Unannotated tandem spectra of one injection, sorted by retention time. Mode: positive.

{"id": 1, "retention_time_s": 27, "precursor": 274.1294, "moz": [77.926, 91.055, 93.064, 95.082, 103.052, 105.058, 110.030, 119.033, 121.063, 122.065, 137.044, 138.087, 185.958, 230.133], "relInt": [6, 5, 4, 7, 25, 6, 6, 7, 100, 11, 26, 16, 6, 6]}

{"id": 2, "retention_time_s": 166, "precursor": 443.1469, "moz": [95.055, 99.048, 126.095, 135.030, 135.087, 136.061, 139.053, 139.084, 142.087, 144.089, 146.062, 152.055, 155.076, 162.067, 166.173, 184.076, 186.132, 196.090, 202.146, 212.138, 215.109, 232.909, 233.069, 234.069, 235.080, 242.127, 243.034, 253.075, 280.030, 320.103, 323.112, 337.180, 341.156, 341.949, 410.246, 416.239], "relInt": [8, 8, 8, 9, 8, 19, 9, 8, 8, 8, 8, 12, 15, 10, 8, 9, 10, 9, 9, 8, 9, 9, 100, 27, 8, 8, 8, 10, 8, 10, 8, 10, 10, 10, 8, 9]}

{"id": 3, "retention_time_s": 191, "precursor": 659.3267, "moz": [99.898, 112.051, 120.076, 126.053, 126.088, 172.132, 184.077, 185.092, 186.037, 197.127, 199.178, 200.100, 217.117, 226.118, 231.098, 242.153, 253.113, 254.141, 269.179, 270.142, 297.200, 298.139, 310.128, 316.148, 326.164, 329.198, 354.102, 383.234, 401.236, 411.248, 427.680, 430.142, 454.188, 541.717, 642.328, 659.322], "relInt": [18, 18, 17, 16, 20, 17, 18, 18, 19, 19, 18, 16, 33, 16, 31, 16, 20, 17, 16, 16, 16, 31, 16, 100, 17, 17, 17, 20, 23, 33, 18, 16, 18, 16, 20, 21]}

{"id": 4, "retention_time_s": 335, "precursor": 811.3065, "moz": [167.040, 169.125, 185.073, 195.045, 227.115, 248.996, 251.316, 254.056, 282.925, 293.028, 293.171, 298.999, 304.032, 320.847, 332.158, 392.162, 409.166, 410.170, 425.135, 426.138, 427.152, 443.110, 458.975, 482.750, 524.374, 538.174, 543.213, 619.149, 621.937, 623.058, 649.842, 660.732, 679.167, 695.054, 701.831, 723.974], "relInt": [10, 12, 8, 9, 8, 9, 10, 9, 8, 8, 12, 10, 9, 10, 12, 9, 8, 9, 100, 24, 9, 9, 10, 11, 8, 9, 10, 9, 10, 8, 8, 8, 8, 9, 12, 8]}

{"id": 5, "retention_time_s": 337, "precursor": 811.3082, "moz": [125.026, 135.002, 142.950, 158.129, 177.045, 184.074, 295.087, 354.282, 390.008, 409.157, 410.176, 420.138, 425.135, 425.205, 426.137, 427.138, 428.144, 444.237, 462.974, 478.918, 486.851, 493.095, 512.133, 516.750, 520.906, 526.844, 541.838, 560.175, 571.809, 574.789, 610.033, 626.810, 649.016, 662.741, 676.124, 695.096], "relInt": [7, 9, 7, 8, 10, 9, 6, 6, 9, 8, 6, 6, 100, 6, 38, 15, 7, 6, 6, 7, 8, 8, 7, 6, 7, 6, 7, 6, 7, 6, 7, 6, 6, 6, 6, 7]}

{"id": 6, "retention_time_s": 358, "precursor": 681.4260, "moz": [134.998, 149.093, 151.031, 162.998, 296.160, 312.257, 313.227, 314.812, 348.855, 349.059, 352.209, 352.253, 353.214, 359.212, 368.864, 370.205, 387.199, 409.196, 432.132, 453.105, 466.785, 490.318, 496.101, 500.948, 508.083, 515.869, 528.319, 537.211, 538.525, 551.286, 558.267, 586.024, 590.267, 639.174, 646.866, 679.525], "relInt": [10, 10, 9, 8, 10, 7, 8, 11, 9, 7, 100, 17, 19, 8, 7, 9, 10, 9, 11, 7, 7, 8, 10, 9, 8, 7, 8, 7, 14, 8, 7, 7, 11, 8, 10, 8]}

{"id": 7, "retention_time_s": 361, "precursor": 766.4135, "moz": [46.045, 123.899, 216.918, 239.238, 243.091, 266.191, 310.794, 346.057, 351.932, 352.211, 352.869, 353.208, 355.998, 373.898, 409.163, 424.308, 430.287, 430.898, 431.789, 437.192, 438.198, 438.273, 438.986, 439.201, 461.026, 478.210, 484.236, 544.701, 577.519, 578.522, 637.100, 663.064, 669.108, 690.315, 704.046, 764.163], "relInt": [4, 5, 5, 6, 7, 5, 4, 4, 5, 8, 4, 7, 4, 5, 5, 5, 3, 4, 5, 100, 31, 6, 4, 10, 4, 3, 6, 4, 4, 5, 5, 4, 4, 4, 4, 4]}

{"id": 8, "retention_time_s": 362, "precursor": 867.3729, "moz": [81.916, 116.077, 119.079, 140.068, 142.932, 208.005, 225.119, 287.191, 287.997, 291.856, 297.088, 297.116, 361.023, 370.240, 384.809, 415.214, 433.696, 437.194, 438.195, 438.262, 452.382, 452.851, 453.167, 454.168, 454.380, 455.166, 455.850, 503.198, 511.140, 518.057, 604.542, 607.042, 610.068, 616.862, 784.402, 790.019], "relInt": [5, 4, 4, 7, 4, 4, 4, 5, 4, 4, 6, 5, 4, 6, 4, 4, 6, 14, 7, 7, 5, 4, 100, 37, 4, 22, 4, 5, 4, 4, 4, 4, 4, 4, 4, 4]}

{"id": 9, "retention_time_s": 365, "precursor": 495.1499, "moz": [129.100, 135.074, 149.129, 150.060, 168.944, 176.072, 185.008, 196.104, 213.953, 220.932, 226.079, 226.986, 229.078, 245.221, 262.255, 263.973, 280.080, 280.962, 298.171, 327.138, 340.961, 359.106, 379.178, 384.983, 406.382, 407.164, 408.163, 436.195, 437.192, 437.837, 438.198, 438.276, 439.198, 453.286, 476.146, 489.191], "relInt": [11, 10, 10, 10, 11, 13, 9, 11, 11, 9, 8, 10, 11, 7, 9, 8, 14, 13, 9, 11, 8, 10, 11, 7, 7, 15, 11, 11, 100, 7, 55, 8, 7, 11, 12, 10]}

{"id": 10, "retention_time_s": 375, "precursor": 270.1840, "moz": [73.954, 81.961, 82.995, 88.032, 98.919, 102.052, 105.060, 120.049, 122.010, 129.061, 130.070, 132.041, 154.063, 159.069, 160.072, 166.119, 167.076, 168.080, 170.057, 172.072, 173.080, 181.068, 183.010, 183.067, 183.091, 184.073, 184.981, 185.080, 186.081, 187.083, 198.091, 200.111, 209.113, 220.026, 226.244, 270.184], "relInt": [10, 11, 14, 11, 10, 10, 10, 13, 14, 9, 9, 9, 8, 24, 7, 8, 11, 13, 10, 56, 18, 12, 12, 13, 10, 100, 11, 40, 11, 10, 19, 9, 11, 12, 22, 29]}

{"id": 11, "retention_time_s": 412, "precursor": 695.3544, "moz": [95.057, 121.066, 133.087, 177.012, 184.070, 202.107, 215.130, 227.175, 247.240, 251.047, 260.115, 275.096, 283.270, 319.223, 332.220, 335.260, 357.300, 362.330, 365.345, 377.694, 380.139, 380.225, 525.135, 525.232, 525.914, 526.226, 534.097, 537.211, 546.740, 551.501, 552.486, 631.098, 631.138, 655.037, 676.006, 693.216], "relInt": [12, 8, 10, 8, 19, 9, 15, 10, 14, 16, 10, 9, 10, 11, 14, 10, 8, 10, 9, 12, 11, 11, 10, 100, 8, 13, 9, 9, 8, 8, 9, 8, 8, 10, 8, 11]}

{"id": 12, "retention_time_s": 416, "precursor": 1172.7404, "moz": [104.100, 184.071, 185.073, 189.138, 221.000, 318.182, 339.293, 349.950, 407.292, 464.913, 474.919, 477.131, 481.213, 498.250, 504.359, 522.355, 522.503, 523.357, 523.440, 524.274, 524.366, 526.314, 544.333, 545.337, 584.792, 674.419, 689.389, 695.358, 755.312, 765.238, 815.320, 833.441, 943.285, 953.220, 982.184, 1019.310], "relInt": [7, 5, 6, 5, 4, 4, 4, 5, 5, 5, 6, 5, 5, 4, 6, 100, 4, 43, 5, 5, 11, 4, 7, 5, 6, 5, 5, 5, 5, 5, 4, 5, 4, 4, 4, 4]}

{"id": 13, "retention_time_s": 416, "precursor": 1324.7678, "moz": [171.136, 189.146, 213.064, 275.112, 293.118, 295.138, 341.266, 342.299, 350.133, 359.275, 360.279, 387.229, 443.738, 469.313, 474.525, 505.335, 533.338, 544.385, 545.355, 546.330, 652.421, 655.427, 668.444, 670.425, 671.258, 671.433, 673.380, 674.380, 674.469, 675.378, 676.415, 698.385, 725.552, 758.555, 775.102, 883.503], "relInt": [4, 3, 5, 5, 6, 3, 6, 4, 3, 8, 13, 3, 5, 3, 5, 3, 4, 4, 4, 3, 5, 4, 3, 3, 4, 3, 100, 18, 4, 8, 3, 4, 3, 3, 4, 4]}

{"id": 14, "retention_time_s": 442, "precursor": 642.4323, "moz": [89.057, 133.085, 141.093, 145.083, 184.068, 202.101, 221.136, 264.126, 264.268, 265.157, 281.983, 285.973, 299.925, 301.137, 302.145, 305.021, 307.289, 316.253, 321.229, 330.064, 340.188, 358.150, 363.201, 364.282, 365.280, 366.263, 366.295, 367.263, 396.240, 453.066, 465.232, 526.284, 527.306, 537.253, 546.336, 639.415], "relInt": [8, 8, 8, 8, 17, 7, 9, 8, 9, 10, 9, 7, 11, 66, 37, 7, 7, 7, 10, 7, 7, 8, 9, 100, 39, 16, 10, 10, 8, 8, 8, 11, 8, 10, 8, 12]}

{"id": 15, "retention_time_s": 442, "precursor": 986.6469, "moz": [144.067, 167.992, 216.060, 310.306, 310.331, 311.304, 314.178, 339.129, 341.303, 342.309, 344.325, 380.860, 395.267, 429.129, 444.270, 461.254, 462.342, 463.201, 464.315, 464.365, 465.321, 482.257, 482.322, 483.325, 484.322, 504.305, 505.314, 526.374, 527.323, 551.295, 630.634, 645.431, 669.226, 693.143, 711.152, 887.474], "relInt": [6, 5, 7, 5, 5, 5, 4, 4, 27, 9, 4, 5, 4, 5, 4, 4, 4, 4, 20, 4, 5, 4, 100, 13, 4, 17, 9, 4, 7, 5, 4, 4, 4, 4, 4, 4]}

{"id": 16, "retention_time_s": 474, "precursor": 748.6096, "moz": [109.097, 125.131, 133.085, 159.201, 164.152, 177.118, 184.071, 185.079, 191.181, 194.115, 197.980, 202.110, 209.036, 222.080, 226.959, 240.229, 265.250, 292.110, 294.142, 314.273, 318.151, 451.278, 463.047, 513.056, 567.402, 573.213, 573.517, 577.517, 578.520, 579.546, 580.355, 603.512, 604.539, 605.544, 633.572, 658.124], "relInt": [8, 9, 7, 6, 8, 7, 100, 6, 8, 8, 8, 7, 7, 6, 7, 8, 8, 8, 8, 7, 7, 6, 7, 6, 7, 8, 9, 36, 9, 6, 6, 11, 10, 9, 7, 7]}

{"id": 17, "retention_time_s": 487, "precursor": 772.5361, "moz": [98.982, 121.101, 124.116, 125.002, 137.984, 162.990, 184.070, 185.084, 195.002, 204.181, 231.044, 265.154, 310.310, 346.327, 347.001, 348.261, 360.966, 372.746, 397.376, 480.163, 521.823, 577.329, 577.519, 587.536, 593.526, 602.524, 604.698, 605.544, 629.536, 633.572, 735.644, 756.543, 757.582, 766.802, 770.589, 772.541], "relInt": [7, 6, 6, 7, 8, 7, 100, 5, 31, 7, 6, 6, 6, 7, 6, 6, 7, 7, 5, 6, 5, 6, 11, 5, 5, 6, 6, 5, 5, 9, 6, 6, 5, 5, 8, 13]}

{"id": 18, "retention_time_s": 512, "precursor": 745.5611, "moz": [86.097, 105.068, 110.099, 167.140, 177.118, 183.145, 184.071, 245.228, 260.173, 261.229, 269.186, 320.196, 337.265, 339.286, 340.353, 352.824, 369.280, 376.331, 417.286, 491.282, 496.340, 557.464, 575.389, 575.507, 577.518, 578.120, 583.073, 601.528, 603.534, 604.533, 606.548, 617.494, 618.507, 635.640, 648.515, 684.487], "relInt": [9, 9, 9, 8, 13, 10, 100, 13, 10, 8, 8, 8, 8, 14, 10, 8, 9, 9, 8, 9, 9, 9, 9, 9, 34, 9, 9, 18, 36, 16, 11, 9, 10, 8, 10, 10]}

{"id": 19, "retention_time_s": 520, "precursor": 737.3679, "moz": [86.090, 96.024, 100.113, 101.010, 101.069, 102.068, 123.119, 149.131, 164.004, 167.102, 184.071, 185.074, 185.114, 239.235, 282.273, 305.240, 326.268, 337.024, 373.225, 385.347, 393.102, 457.290, 525.169, 567.435, 581.245, 582.257, 591.520, 592.538, 593.530, 637.306, 638.311, 659.297, 697.483, 733.581, 734.576, 735.553], "relInt": [3, 5, 3, 3, 38, 5, 4, 3, 6, 4, 100, 12, 4, 3, 4, 3, 3, 3, 4, 4, 4, 3, 4, 3, 7, 6, 3, 7, 5, 13, 4, 4, 4, 5, 6, 3]}

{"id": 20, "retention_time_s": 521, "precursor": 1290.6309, "moz": [581.244, 637.307, 638.308, 639.313, 640.308, 654.328, 655.334, 656.342, 659.286, 660.288], "relInt": [6, 100, 46, 13, 4, 39, 13, 4, 18, 7]}

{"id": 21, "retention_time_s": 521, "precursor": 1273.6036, "moz": [329.963, 342.057, 395.402, 494.381, 513.619, 552.440, 581.242, 582.253, 591.485, 605.109, 635.386, 636.343, 636.524, 636.855, 637.305, 638.307, 639.305, 639.336, 654.320, 659.276, 701.319, 717.240, 725.613, 744.265, 778.440, 817.828, 824.618, 831.677, 838.698, 853.686, 864.608, 933.557, 1040.583, 1072.281, 1240.106, 1252.310], "relInt": [7, 6, 6, 7, 7, 6, 10, 6, 6, 8, 5, 7, 9, 6, 100, 25, 10, 17, 6, 11, 6, 6, 6, 5, 8, 7, 7, 7, 7, 5, 11, 8, 6, 7, 6, 7]}

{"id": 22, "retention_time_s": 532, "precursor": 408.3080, "moz": [80.987, 86.092, 94.025, 95.030, 97.064, 105.070, 108.048, 124.997, 127.021, 129.055, 136.072, 141.072, 150.084, 154.066, 164.100, 165.014, 178.119, 182.083, 183.913, 184.071, 185.079, 186.070, 191.176, 192.136, 196.099, 206.149, 221.092, 221.166, 222.187, 231.983, 250.177, 251.175, 264.270, 266.182, 318.169, 335.031], "relInt": [12, 11, 32, 11, 21, 10, 12, 11, 11, 17, 11, 14, 19, 13, 24, 11, 27, 13, 11, 100, 23, 12, 10, 11, 11, 25, 10, 10, 15, 12, 48, 11, 57, 15, 12, 12]}

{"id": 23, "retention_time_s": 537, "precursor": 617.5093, "moz": [93.065, 147.013, 151.104, 166.078, 169.048, 211.200, 236.167, 242.097, 261.114, 264.265, 266.279, 273.203, 283.126, 302.219, 339.302, 340.305, 347.101, 357.169, 360.196, 371.044, 374.290, 473.319, 489.315, 537.401, 549.505, 553.272, 555.317, 556.442, 573.365, 611.901, 614.416, 614.465, 614.588, 615.402, 615.563, 617.513], "relInt": [8, 8, 6, 6, 6, 8, 6, 6, 8, 7, 7, 6, 8, 6, 6, 6, 7, 6, 6, 6, 9, 6, 7, 6, 6, 7, 7, 7, 8, 6, 6, 8, 6, 6, 8, 100]}

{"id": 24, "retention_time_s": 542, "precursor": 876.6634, "moz": [82.069, 89.057, 92.130, 97.065, 184.071, 204.082, 215.094, 246.221, 248.156, 250.186, 261.171, 279.132, 309.194, 309.320, 310.198, 313.276, 351.764, 355.292, 409.083, 445.498, 489.308, 490.322, 505.389, 518.364, 577.510, 591.508, 600.505, 601.508, 604.534, 689.642, 707.509, 741.554, 815.746, 859.158, 874.598, 874.644], "relInt": [16, 15, 14, 15, 100, 15, 21, 14, 16, 15, 15, 16, 18, 18, 14, 20, 15, 17, 17, 17, 37, 20, 15, 20, 16, 21, 21, 25, 21, 26, 15, 24, 18, 15, 16, 16]}

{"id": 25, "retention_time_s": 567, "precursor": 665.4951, "moz": [89.055, 98.100, 124.999, 125.057, 128.146, 129.048, 163.115, 177.111, 179.142, 199.125, 224.227, 225.229, 231.153, 238.264, 264.269, 282.285, 284.287, 285.123, 291.248, 301.245, 303.190, 310.314, 326.347, 346.793, 353.227, 354.226, 387.163, 495.262, 524.508, 551.318, 551.334, 593.226, 607.378, 608.384, 663.482, 665.492], "relInt": [11, 9, 8, 10, 10, 12, 9, 9, 9, 9, 8, 10, 9, 9, 44, 17, 10, 10, 9, 8, 12, 11, 12, 9, 32, 9, 8, 20, 19, 10, 9, 9, 12, 12, 10, 100]}

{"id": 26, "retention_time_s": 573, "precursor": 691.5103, "moz": [97.099, 149.130, 164.149, 176.069, 184.071, 212.160, 212.867, 264.275, 267.239, 282.274, 313.265, 321.246, 325.809, 334.201, 335.223, 341.285, 352.208, 353.288, 409.267, 415.258, 433.120, 442.324, 506.395, 551.507, 554.529, 577.513, 593.405, 629.518, 630.588, 642.495, 687.491, 688.494, 689.343, 689.443, 689.491, 691.506], "relInt": [10, 9, 9, 9, 29, 8, 9, 9, 11, 11, 9, 9, 10, 9, 10, 11, 12, 12, 10, 8, 9, 10, 8, 40, 9, 9, 9, 8, 9, 9, 9, 9, 9, 10, 18, 100]}

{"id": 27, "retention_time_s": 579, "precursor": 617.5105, "moz": [80.940, 89.055, 109.100, 111.115, 114.091, 115.074, 152.000, 177.112, 180.145, 192.161, 199.125, 210.158, 212.099, 224.102, 263.235, 272.162, 299.247, 317.205, 321.243, 329.244, 330.248, 335.216, 336.210, 341.127, 352.178, 408.208, 416.308, 457.299, 479.846, 507.273, 559.503, 579.503, 615.458, 615.577, 615.634, 617.509], "relInt": [9, 7, 12, 7, 8, 9, 8, 7, 11, 7, 10, 7, 8, 8, 7, 10, 7, 8, 8, 11, 13, 12, 7, 8, 7, 8, 7, 7, 7, 7, 7, 9, 17, 43, 8, 100]}

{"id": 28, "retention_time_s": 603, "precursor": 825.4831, "moz": [65.950, 115.074, 124.999, 173.106, 184.072, 185.079, 190.083, 206.047, 207.052, 208.002, 223.059, 224.123, 230.900, 264.265, 265.265, 267.997, 283.099, 305.978, 306.985, 307.980, 384.380, 537.138, 551.507, 618.622, 619.630, 630.627, 631.611, 632.613, 648.631, 756.541, 757.549, 764.491, 764.577, 789.644, 805.442, 825.479], "relInt": [13, 12, 17, 9, 100, 12, 10, 10, 11, 10, 12, 10, 9, 23, 12, 9, 10, 59, 19, 17, 15, 9, 9, 9, 9, 15, 9, 12, 13, 14, 10, 9, 12, 9, 9, 21]}

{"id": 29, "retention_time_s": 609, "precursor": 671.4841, "moz": [86.090, 87.042, 93.065, 101.066, 115.076, 123.906, 134.036, 135.111, 155.181, 176.125, 181.095, 205.080, 233.189, 259.145, 264.262, 265.278, 269.976, 279.229, 283.261, 285.294, 293.297, 311.292, 319.216, 327.286, 339.261, 340.294, 353.209, 355.282, 411.306, 493.391, 532.373, 577.526, 601.461, 669.467, 669.609, 671.484], "relInt": [13, 15, 13, 12, 16, 13, 12, 12, 16, 15, 17, 12, 12, 13, 12, 13, 12, 22, 14, 12, 14, 15, 13, 12, 12, 12, 12, 12, 13, 16, 12, 12, 14, 14, 13, 100]}

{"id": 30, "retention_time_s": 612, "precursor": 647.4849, "moz": [84.088, 111.077, 119.086, 132.101, 142.097, 168.037, 177.124, 184.068, 238.210, 241.189, 252.270, 264.266, 264.308, 265.268, 283.279, 293.203, 309.196, 335.218, 336.219, 337.239, 389.233, 391.043, 425.342, 447.151, 451.673, 503.365, 608.313, 615.640, 634.576, 644.389, 644.473, 644.587, 645.469, 645.561, 645.596, 647.488], "relInt": [10, 9, 11, 9, 12, 11, 9, 18, 10, 10, 10, 50, 11, 18, 9, 10, 13, 28, 9, 10, 15, 11, 10, 9, 10, 10, 9, 11, 10, 10, 12, 15, 40, 10, 14, 100]}

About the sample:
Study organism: Homo sapiens
Instrument: maXis
Preparation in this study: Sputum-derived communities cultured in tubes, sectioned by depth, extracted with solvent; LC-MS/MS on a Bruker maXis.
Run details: treatment: untreated; material: sputum culture section
Study: 3D WinCF Tubes
